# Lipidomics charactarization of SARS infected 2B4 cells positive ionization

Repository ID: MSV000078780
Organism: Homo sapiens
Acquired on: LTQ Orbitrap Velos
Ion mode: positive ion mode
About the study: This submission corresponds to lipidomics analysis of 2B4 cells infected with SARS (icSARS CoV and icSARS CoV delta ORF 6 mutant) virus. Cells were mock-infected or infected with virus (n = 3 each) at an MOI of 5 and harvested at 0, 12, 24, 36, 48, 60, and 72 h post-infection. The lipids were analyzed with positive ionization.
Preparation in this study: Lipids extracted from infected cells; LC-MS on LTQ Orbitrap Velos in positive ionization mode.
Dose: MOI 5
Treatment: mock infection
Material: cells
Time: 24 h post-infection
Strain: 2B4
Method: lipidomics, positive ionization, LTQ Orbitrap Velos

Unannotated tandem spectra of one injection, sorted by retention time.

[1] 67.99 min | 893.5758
339.928	9
501.527	62
519.547	100
611.602	20
625.536	10
808.669	5
876.415	12

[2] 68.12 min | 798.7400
496.489	8
497.478	7
523.532	27
524.536	93
525.506	100
526.145	4
551.565	14
552.555	52
553.550	68
581.594	4
664.514	3

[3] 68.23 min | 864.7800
549.609	4
550.511	11
551.506	11
563.544	30
564.540	92
565.530	100
566.508	3
576.553	8
577.539	26
578.551	63
579.552	72
589.546	15
590.550	57
591.556	70
592.568	10
593.557	13
603.565	3
604.574	14
605.589	21
618.637	6
619.601	9
847.812	56

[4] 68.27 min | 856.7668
183.991	4
509.525	67
535.533	6
597.613	11
599.604	8
611.573	30
839.815	100

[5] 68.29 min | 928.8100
577.570	7
578.587	17
579.580	15
605.678	3
627.594	4
628.588	11
629.624	14
654.631	10
655.611	15
893.866	6
911.877	100

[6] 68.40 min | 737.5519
184.050	20
185.029	6
186.068	8
245.276	5
263.235	45
265.280	5
283.257	5
303.206	4
359.318	3
378.359	5
407.371	3
464.432	4
466.362	8
475.442	7
519.269	4
566.633	3
567.592	4
591.669	18
596.522	4
600.703	4
601.590	6
608.660	4
613.664	32
614.693	9
624.439	3
625.601	4
639.596	7
663.494	23
664.579	10
677.430	6
679.522	3
694.519	4
704.573	15
719.742	100
720.657	14
722.513	7

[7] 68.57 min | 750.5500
184.088	4
359.221	12
361.241	18
364.232	100
365.253	6
385.437	3
387.268	45
390.237	85
392.248	30
609.538	16
707.512	5
732.589	39
733.616	4

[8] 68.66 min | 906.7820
573.465	12
574.558	21
576.610	4
599.612	4
600.544	8
603.500	13
604.544	22
605.537	68
606.565	100
607.542	65
621.527	6
622.584	14
623.581	14
624.555	7
625.560	48
628.560	5
646.568	6
647.702	4
649.512	68
650.508	54
651.552	3
678.551	8
847.747	5
888.751	4
889.798	55

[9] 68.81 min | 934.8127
283.046	16
287.037	9
311.271	9
427.385	3
587.698	6
589.601	100
591.658	4
603.634	7
604.582	5
605.503	4
606.598	5
613.764	5
623.598	12
624.557	14
625.598	19
626.676	30
627.704	9
628.602	4
629.591	11
630.591	14
632.552	5
635.598	12
647.683	5
648.576	8
649.538	25
650.598	27
651.652	79
652.619	61
653.676	13
654.719	7
673.620	10
674.643	45
675.579	31
678.610	10
749.600	5
917.857	92

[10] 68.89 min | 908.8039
563.615	7
603.579	4
604.597	9
625.585	49
626.593	100
891.918	6

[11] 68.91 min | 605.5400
135.074	9
137.140	4
149.093	9
151.089	5
153.201	4
163.125	5
165.119	5
247.210	22
248.212	12
249.214	6
265.225	100
266.230	57
267.228	33
293.254	6
321.278	21
322.278	13
323.284	7
339.283	8
340.310	11
341.260	11
530.539	13
531.556	20
548.549	3
549.541	6

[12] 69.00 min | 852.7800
550.546	8
551.535	24
552.544	49
553.544	45
577.562	28
578.576	99
579.554	100
606.605	7
607.585	9
835.815	13
